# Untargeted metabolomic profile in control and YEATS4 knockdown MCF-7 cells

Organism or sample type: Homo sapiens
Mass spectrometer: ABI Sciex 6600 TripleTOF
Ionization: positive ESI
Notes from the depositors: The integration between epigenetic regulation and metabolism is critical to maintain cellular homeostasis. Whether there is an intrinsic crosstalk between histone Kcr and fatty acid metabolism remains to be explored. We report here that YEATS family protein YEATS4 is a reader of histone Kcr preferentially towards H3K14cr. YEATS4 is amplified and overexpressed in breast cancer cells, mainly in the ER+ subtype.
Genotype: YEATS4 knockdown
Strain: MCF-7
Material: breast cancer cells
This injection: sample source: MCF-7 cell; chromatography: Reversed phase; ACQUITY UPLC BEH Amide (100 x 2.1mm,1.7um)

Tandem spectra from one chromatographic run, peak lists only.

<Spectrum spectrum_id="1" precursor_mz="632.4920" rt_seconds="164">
<masses>632.490 614.495 568.354 550.356 316.896 290.867 281.171 246.165 241.153 231.024 205.018 184.082 104.110 71.888</masses>
<heights>1.00 0.20 0.72 0.20 0.10 0.10 0.10 0.10 0.10 0.10 0.10 0.30 0.40 0.10</heights>
</Spectrum>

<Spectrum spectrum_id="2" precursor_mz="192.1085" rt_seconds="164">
<masses>175.069 146.997 146.083 123.091 122.002 120.090 119.075 105.082 103.065 94.053 93.075 91.057 77.025 59.052</masses>
<heights>0.67 0.33 0.33 0.33 0.33 1.00 0.67 0.33 0.67 0.33 0.67 0.33 0.33 0.33</heights>
</Spectrum>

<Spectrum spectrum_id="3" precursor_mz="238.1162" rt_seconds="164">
<masses>120.084 103.056</masses>
<heights>1.00 0.06</heights>
</Spectrum>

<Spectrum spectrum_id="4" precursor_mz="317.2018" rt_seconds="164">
<masses>300.173 272.178 254.163 237.139 196.178 147.084 137.050 120.085 103.053 97.014 95.087 93.074 91.055 76.024</masses>
<heights>0.14 0.45 0.76 0.22 0.69 0.45 0.10 1.00 0.10 0.24 0.10 0.13 0.10 0.10</heights>
</Spectrum>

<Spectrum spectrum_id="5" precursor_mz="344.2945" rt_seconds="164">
<masses>344.293 327.081 174.999 98.988 85.031 60.080</masses>
<heights>0.09 0.06 0.04 0.10 1.00 0.08</heights>
</Spectrum>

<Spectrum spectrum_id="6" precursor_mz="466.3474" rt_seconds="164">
<masses>466.345 325.287 312.344 294.324 240.106 184.076 181.031 166.069 125.001 104.107 86.100 85.030 60.082 44.051</masses>
<heights>1.00 0.01 0.01 0.02 0.07 0.06 0.05 0.04 0.03 0.24 0.06 0.01 0.01 0.01</heights>
</Spectrum>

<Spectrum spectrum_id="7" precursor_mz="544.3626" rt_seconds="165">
<masses>544.359 526.358 485.283 466.345 409.153 184.078 136.066 104.109 86.100</masses>
<heights>0.26 0.05 0.08 0.07 0.07 1.00 0.09 0.27 0.03</heights>
</Spectrum>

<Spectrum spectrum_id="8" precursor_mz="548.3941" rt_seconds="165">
<masses>548.386 544.368 530.376 505.252 185.085 184.076 136.066 104.109 86.098</masses>
<heights>0.84 0.05 0.17 0.04 0.04 1.00 0.04 0.77 0.04</heights>
</Spectrum>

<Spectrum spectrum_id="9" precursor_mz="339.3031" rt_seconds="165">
<masses>256.971 163.055 157.083 154.087 136.063 111.073 109.106 107.091 95.091 79.067 76.955 75.028 69.073 67.092</masses>
<heights>0.50 0.50 0.50 1.00 0.50 0.50 0.50 1.00 0.50 1.00 0.50 0.50 1.00 0.50</heights>
</Spectrum>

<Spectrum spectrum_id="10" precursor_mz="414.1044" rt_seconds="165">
<masses>414.100 393.369 379.306 284.188 283.215 281.102 279.100 278.038 267.717 175.162 165.013 156.914 136.061 109.068</masses>
<heights>0.09 0.09 0.09 0.08 0.09 0.08 0.08 0.08 0.08 0.09 0.09 0.09 1.00 0.09</heights>
</Spectrum>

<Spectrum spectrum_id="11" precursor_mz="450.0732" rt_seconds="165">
<masses>278.284 271.265 267.062 224.974 212.141 184.073 170.900 141.109 137.070 136.065 104.110 98.990 80.885 44.051</masses>
<heights>0.03 0.03 0.03 0.03 0.03 0.07 0.03 0.03 0.03 1.00 0.07 0.03 0.03 0.03</heights>
</Spectrum>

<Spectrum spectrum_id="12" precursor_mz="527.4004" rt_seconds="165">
<masses>527.406 509.405 386.288 341.308 187.096 186.084 184.076 136.071 106.114 105.112 104.110 89.008 86.097 79.053</masses>
<heights>0.73 0.17 0.26 0.26 0.26 0.26 1.00 0.17 0.09 0.17 0.26 0.09 0.09 0.09</heights>
</Spectrum>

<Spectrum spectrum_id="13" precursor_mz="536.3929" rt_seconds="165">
<masses>536.397 518.392 415.047 395.367 341.028 326.975 281.060 258.119 221.091 184.078 147.070 136.065 104.109 86.098</masses>
<heights>0.75 0.17 0.08 0.06 0.05 0.05 0.30 0.05 0.05 1.00 0.08 0.05 0.90 0.05</heights>
</Spectrum>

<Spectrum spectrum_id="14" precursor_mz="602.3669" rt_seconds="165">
<masses>602.376 544.359 536.391 518.366 508.181 415.058 281.074 263.060 262.067 184.080 182.091 104.110 86.098 60.080</masses>
<heights>1.00 0.30 0.47 0.10 0.07 0.07 0.07 0.07 0.17 0.23 0.10 0.53 0.07 0.07</heights>
</Spectrum>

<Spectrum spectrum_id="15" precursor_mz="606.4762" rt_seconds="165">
<masses>606.480 602.372 588.474 544.365 268.115 262.063 187.790 184.076 136.070 125.009 104.107 94.876 85.934 70.044</masses>
<heights>1.00 0.11 0.13 0.05 0.05 0.05 0.02 0.52 0.05 0.02 0.35 0.02 0.02 0.02</heights>
</Spectrum>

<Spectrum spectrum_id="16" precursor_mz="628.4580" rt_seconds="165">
<masses>628.459 615.980 610.450 606.498 588.477 362.098 221.104 213.029 186.076 185.090 184.076 105.114 104.107 60.076</masses>
<heights>1.00 0.07 0.15 0.18 0.07 0.11 0.04 0.04 0.04 0.07 0.35 0.07 0.56 0.04</heights>
</Spectrum>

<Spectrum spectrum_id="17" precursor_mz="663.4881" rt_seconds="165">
<masses>628.473 607.426 551.362 495.303 371.700 368.105 198.819 195.123 189.172 184.073 128.906 122.026 118.954 104.109</masses>
<heights>0.78 1.00 0.62 0.31 0.16 0.16 0.16 0.16 0.16 0.47 0.16 0.16 0.16 0.16</heights>
</Spectrum>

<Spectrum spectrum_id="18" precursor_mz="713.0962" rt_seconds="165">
<masses>663.468 607.429 448.063 446.075 444.074 393.051 391.067 389.060 342.051 340.058 338.060 336.066 285.070 55.056</masses>
<heights>0.14 0.14 0.23 0.19 0.23 0.14 0.19 0.09 0.19 0.56 1.00 0.19 0.09 0.05</heights>
</Spectrum>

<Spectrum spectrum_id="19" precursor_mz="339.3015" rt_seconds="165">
<masses>183.077 182.093 153.942 138.016 136.071 129.168 111.119 107.093 85.110 83.087 79.982 79.061 57.032 55.058</masses>
<heights>0.50 0.50 0.50 1.00 0.50 0.50 0.50 0.50 0.50 0.50 0.50 0.50 0.50 1.00</heights>
</Spectrum>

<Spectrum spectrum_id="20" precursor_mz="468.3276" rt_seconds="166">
<masses>184.080 136.066 86.098</masses>
<heights>1.00 0.15 0.05</heights>
</Spectrum>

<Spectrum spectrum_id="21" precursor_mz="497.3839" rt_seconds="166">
<masses>479.351 314.290 185.081 184.080 105.112 104.110 86.098</masses>
<heights>0.09 0.03 0.18 1.00 0.13 0.42 0.06</heights>
</Spectrum>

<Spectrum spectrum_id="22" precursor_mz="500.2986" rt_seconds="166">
<masses>497.367 479.354 359.270 328.275 185.081 184.080 131.088 129.059 107.088 104.115 95.087 91.057 86.098 83.088</masses>
<heights>1.00 0.20 0.66 0.15 0.20 0.93 0.10 0.15 0.10 0.20 0.10 0.10 0.10 0.10</heights>
</Spectrum>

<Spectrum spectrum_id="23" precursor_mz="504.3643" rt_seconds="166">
<masses>504.371 445.293 384.093 367.077 363.306 359.291 339.072 185.050 95.087 86.097 80.947 67.957 67.057 52.067</masses>
<heights>1.00 0.11 0.11 0.11 0.78 0.11 0.28 0.11 0.11 0.11 0.11 0.06 0.11 0.06</heights>
</Spectrum>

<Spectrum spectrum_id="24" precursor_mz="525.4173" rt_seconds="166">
<masses>510.379 507.380 342.317 186.084 185.083 184.080 105.112 104.110</masses>
<heights>0.09 0.18 0.04 0.07 0.35 1.00 0.18 0.76</heights>
</Spectrum>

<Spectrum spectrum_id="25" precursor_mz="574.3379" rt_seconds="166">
<masses>525.404 507.387 342.307 341.327 264.053 262.056 258.117 186.075 185.081 184.079 136.068 105.114 104.110 86.100</masses>
<heights>1.00 0.15 0.06 0.06 0.06 0.23 0.06 0.06 0.19 0.43 0.09 0.09 0.47 0.09</heights>
</Spectrum>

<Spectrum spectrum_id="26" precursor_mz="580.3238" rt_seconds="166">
<masses>580.320 574.344 562.316 544.353 522.381 504.390 262.063 240.102 184.077 176.163 146.182 136.068 104.110 55.980</masses>
<heights>0.31 0.14 0.09 0.09 0.18 0.09 0.09 0.09 0.27 0.05 0.05 0.09 1.00 0.05</heights>
</Spectrum>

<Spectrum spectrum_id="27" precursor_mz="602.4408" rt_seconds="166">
<masses>584.404 580.466 580.327 544.356 473.973 370.731 264.060 263.060 262.063 184.077 182.091 104.109 86.097 76.941</masses>
<heights>0.17 0.17 0.17 0.43 0.17 0.17 0.43 0.26 1.00 0.57 0.17 0.93 0.09 0.09</heights>
</Spectrum>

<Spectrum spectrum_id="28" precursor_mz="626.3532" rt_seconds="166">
<masses>608.438 602.369 362.093 344.082 258.124 184.080 104.110 60.084</masses>
<heights>0.23 0.05 0.27 0.08 0.04 0.69 1.00 0.04</heights>
</Spectrum>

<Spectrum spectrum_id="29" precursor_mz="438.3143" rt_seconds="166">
<masses>420.306 357.708 326.736 302.208 284.309 266.296 262.245 255.866 229.205 184.115 142.029 136.066 86.100 44.057</masses>
<heights>0.19 0.10 0.10 0.10 0.29 1.00 0.08 0.10 0.10 0.10 0.10 0.29 0.10 0.10</heights>
</Spectrum>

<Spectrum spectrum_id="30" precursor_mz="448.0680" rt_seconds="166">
<masses>378.358 278.967 266.298 235.210 229.280 214.006 181.040 173.221 172.886 136.063 110.031 98.994 73.069 66.959</masses>
<heights>1.00 0.50 1.00 0.50 0.50 0.50 0.50 0.50 0.50 0.50 0.50 0.50 0.50 0.50</heights>
</Spectrum>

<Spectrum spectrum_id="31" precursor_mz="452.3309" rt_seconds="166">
<masses>452.328 434.332 311.280 309.272 280.314 240.111 184.077 181.035 166.060 136.066 125.003 104.110 86.100 44.053</masses>
<heights>1.00 0.03 0.03 0.03 0.04 0.10 0.07 0.07 0.03 0.06 0.06 0.39 0.20 0.01</heights>
</Spectrum>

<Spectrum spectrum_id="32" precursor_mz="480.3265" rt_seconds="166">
<masses>339.302 184.080 104.110</masses>
<heights>1.00 0.03 0.05</heights>
</Spectrum>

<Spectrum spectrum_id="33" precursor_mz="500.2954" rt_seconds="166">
<masses>480.364 359.272 339.307 265.260 247.249 95.089 81.071</masses>
<heights>0.14 0.18 1.00 0.04 0.04 0.04 0.06</heights>
</Spectrum>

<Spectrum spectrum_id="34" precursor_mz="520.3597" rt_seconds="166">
<masses>520.362 502.341 184.079 104.110 86.100</masses>
<heights>0.16 0.04 1.00 0.14 0.04</heights>
</Spectrum>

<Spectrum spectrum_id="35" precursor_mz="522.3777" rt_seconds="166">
<masses>522.381 504.365 184.080 104.110</masses>
<heights>0.57 0.08 1.00 0.53</heights>
</Spectrum>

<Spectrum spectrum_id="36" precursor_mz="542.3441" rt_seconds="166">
<masses>522.377 504.371 407.149 184.080 104.109</masses>
<heights>1.00 0.19 0.04 0.79 0.36</heights>
</Spectrum>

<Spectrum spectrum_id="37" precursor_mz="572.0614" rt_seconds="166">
<masses>572.066 554.379 554.072 542.354 407.168 362.107 340.956 294.122 262.061 184.077 137.067 136.066 104.112</masses>
<heights>0.35 0.05 0.05 0.08 0.05 0.05 0.05 0.05 0.13 0.13 0.05 1.00 0.08</heights>
</Spectrum>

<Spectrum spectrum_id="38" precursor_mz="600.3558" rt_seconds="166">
<masses>600.360 582.415 572.056 362.088 344.085 339.292 262.058 258.124 184.082 182.091 136.066 105.114 104.110 86.098</masses>
<heights>1.00 0.16 0.04 0.07 0.04 0.05 0.76 0.04 0.36 0.05 0.04 0.04 0.54 0.05</heights>
</Spectrum>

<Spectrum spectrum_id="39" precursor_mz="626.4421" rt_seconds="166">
<masses>608.428 600.364 582.408 362.096 361.094 344.087 339.302 288.058 266.110 262.063 184.080 104.109 76.073 60.081</masses>
<heights>0.34 0.42 0.14 0.99 0.14 0.27 0.14 0.20 0.14 0.27 1.00 0.85 0.07 0.14</heights>
</Spectrum>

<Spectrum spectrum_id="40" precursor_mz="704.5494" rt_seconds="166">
<masses>704.541 626.460 366.038 362.091 359.139 344.093 340.027 286.070 266.103 214.138 208.108 185.100 184.080 172.157</masses>
<heights>0.64 0.18 0.04 0.11 0.04 0.04 0.04 0.07 0.04 0.04 0.04 0.04 1.00 0.04</heights>
</Spectrum>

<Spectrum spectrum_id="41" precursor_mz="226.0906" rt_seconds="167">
<masses>151.051 135.065 123.064 120.058 119.063 112.056 107.048 105.033 95.028 94.043 84.044 69.048 66.900 42.035</masses>
<heights>0.06 0.06 0.17 0.11 0.06 1.00 0.06 0.06 0.28 0.06 0.06 0.06 0.06 0.06</heights>
</Spectrum>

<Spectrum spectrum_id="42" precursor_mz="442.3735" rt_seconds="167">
<masses>442.371 312.971 145.056 136.058 120.090 112.056 103.041 95.063 85.031 83.084 80.931 69.071 60.083 57.073</masses>
<heights>1.00 0.14 0.07 0.07 0.07 0.14 0.14 0.07 0.48 0.07 0.07 0.07 0.14 0.07</heights>
</Spectrum>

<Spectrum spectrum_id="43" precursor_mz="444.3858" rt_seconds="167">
<masses>444.380 442.383 409.446 394.058 367.308 351.834 289.740 289.243 264.277 184.081 120.062 85.030 71.086 60.081</masses>
<heights>1.00 0.22 0.11 0.11 0.22 0.11 0.09 0.09 0.11 0.11 0.11 0.54 0.11 0.22</heights>
</Spectrum>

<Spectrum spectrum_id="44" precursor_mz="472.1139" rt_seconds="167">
<masses>324.059 296.083 261.818 258.061 205.935 195.113 184.081 170.034 155.025 151.063 140.014 136.062 129.157 99.060</masses>
<heights>0.67 0.67 0.67 1.00 0.33 0.33 0.33 1.00 0.67 0.33 0.67 0.67 0.33 0.33</heights>
</Spectrum>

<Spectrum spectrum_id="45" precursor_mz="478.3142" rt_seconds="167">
<masses>419.261 337.286 306.297 161.137 136.067 109.103 104.108 83.051 81.070 71.072 69.072 67.060 46.014 44.051</masses>
<heights>0.06 1.00 0.06 0.06 0.06 0.06 0.06 0.06 0.09 0.06 0.03 0.03 0.03 0.09</heights>
</Spectrum>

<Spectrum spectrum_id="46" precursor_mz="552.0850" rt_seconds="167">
<masses>534.418 478.331 337.291 297.690 289.051 287.060 186.086 184.077 182.224 105.121 104.109 95.094 87.082 58.922</masses>
<heights>0.30 0.30 0.30 0.30 0.30 0.30 0.30 0.90 0.15 0.15 1.00 0.15 0.15 0.15</heights>
</Spectrum>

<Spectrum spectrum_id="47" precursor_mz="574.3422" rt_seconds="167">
<masses>574.334 556.317 552.419 313.284 262.059 186.080 184.077 182.088 173.108 172.030 149.979 136.067 104.109 86.096</masses>
<heights>1.00 0.10 0.06 0.10 0.80 0.03 0.22 0.06 0.03 0.03 0.03 0.13 0.37 0.06</heights>
</Spectrum>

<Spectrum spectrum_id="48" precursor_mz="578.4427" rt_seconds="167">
<masses>578.447 574.341 560.432 535.308 457.201 395.362 262.063 184.081 156.991 124.117 109.122 104.108 86.100 57.980</masses>
<heights>1.00 0.14 0.17 0.05 0.05 0.05 0.08 0.39 0.03 0.03 0.03 0.68 0.03 0.03</heights>
</Spectrum>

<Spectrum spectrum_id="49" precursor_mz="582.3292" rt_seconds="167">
<masses>578.447 564.315 560.425 524.313 455.901 442.122 340.795 305.975 288.968 268.265 244.018 184.079 104.109 50.044</masses>
<heights>0.55 0.17 0.25 0.25 0.08 0.08 0.08 0.08 0.08 0.08 0.17 0.25 1.00 0.08</heights>
</Spectrum>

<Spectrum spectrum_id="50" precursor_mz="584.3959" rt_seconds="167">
<masses>443.388 299.986 272.775 268.233 268.115 188.770 184.086 116.913 109.881 104.112 96.038 81.077 80.950 44.050</masses>
<heights>1.00 0.33 0.33 0.33 0.33 0.33 0.33 0.33 0.67 0.33 0.33 0.33 0.33 0.33</heights>
</Spectrum>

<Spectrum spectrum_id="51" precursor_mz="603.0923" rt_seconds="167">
<masses>546.421 318.711 301.207 293.893 264.060 263.063 262.031 238.207 204.811 198.968 184.096 104.106 99.967 72.095</masses>
<heights>1.00 0.50 0.50 0.50 0.50 0.50 0.50 0.50 0.50 0.50 0.50 0.50 0.50 0.50</heights>
</Spectrum>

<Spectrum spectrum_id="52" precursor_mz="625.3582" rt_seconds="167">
<masses>625.361 428.270 361.110 236.873 226.251 206.213 175.101 152.100 136.063 117.069 114.147 104.112 97.101 69.070</masses>
<heights>1.00 0.27 0.27 0.13 0.13 0.13 0.13 0.13 0.27 0.27 0.13 0.27 0.27 0.13</heights>
</Spectrum>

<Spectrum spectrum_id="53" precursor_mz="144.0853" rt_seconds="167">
<masses>128.060 127.059 117.077 116.066 115.057 103.061 91.055 90.048 89.040 77.041 66.036 65.040 62.010 58.963</masses>
<heights>0.28 0.89 0.99 0.28 1.00 0.19 0.84 0.09 0.19 0.19 0.19 0.09 0.09 0.09</heights>
</Spectrum>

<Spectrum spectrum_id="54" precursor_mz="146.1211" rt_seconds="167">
<masses>87.047 60.084 43.019</masses>
<heights>1.00 0.06 0.57</heights>
</Spectrum>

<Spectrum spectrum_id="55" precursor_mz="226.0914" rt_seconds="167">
<masses>147.059 123.057 120.059 119.060 112.056 107.052 95.026 94.042 87.048 69.046 57.074</masses>
<heights>0.04 0.06 0.04 0.04 1.00 0.06 0.08 0.06 0.15 0.08 0.04</heights>
</Spectrum>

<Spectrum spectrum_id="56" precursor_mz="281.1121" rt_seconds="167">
<masses>233.079 219.152 176.060 152.070 151.030 150.032 146.031 136.067 112.056 100.026 94.113 87.050 72.045 57.073</masses>
<heights>0.10 0.10 0.10 0.14 0.10 0.14 0.10 1.00 0.19 0.10 0.05 0.05 0.05 0.05</heights>
</Spectrum>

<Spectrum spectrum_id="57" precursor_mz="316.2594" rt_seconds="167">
<masses>256.116 196.080 187.793 174.906 172.094 159.090 158.080 157.083 136.068 119.919 107.088 85.030 82.950 76.969</masses>
<heights>0.37 0.18 0.18 0.18 0.18 0.18 0.18 0.18 0.37 0.18 0.18 1.00 0.18 0.18</heights>
</Spectrum>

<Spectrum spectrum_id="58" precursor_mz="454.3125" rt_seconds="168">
<masses>313.287 257.251 245.071 239.243 184.079 153.075 139.183 136.060 133.064 124.016 109.103 87.062 86.100 85.026</masses>
<heights>1.00 0.09 0.04 0.04 0.04 0.04 0.04 0.13 0.13 0.04 0.09 0.09 0.04 0.04</heights>
</Spectrum>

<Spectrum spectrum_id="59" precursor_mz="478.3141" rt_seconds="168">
<masses>419.276 337.286 313.287 184.081 163.016 161.146 136.068 109.105 95.086 86.102 81.073 69.069</masses>
<heights>0.06 1.00 0.14 0.06 0.06 0.06 0.06 0.06 0.06 0.06 0.06 0.06</heights>
</Spectrum>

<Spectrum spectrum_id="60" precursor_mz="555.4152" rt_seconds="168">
<masses>478.343 337.286 243.031 184.079 133.090 124.997 115.063 109.074 105.117 104.116 86.921 86.101 85.014 81.070</masses>
<heights>0.31 0.39 0.16 1.00 0.08 0.08 0.08 0.08 0.16 0.31 0.08 0.16 0.08 0.08</heights>
</Spectrum>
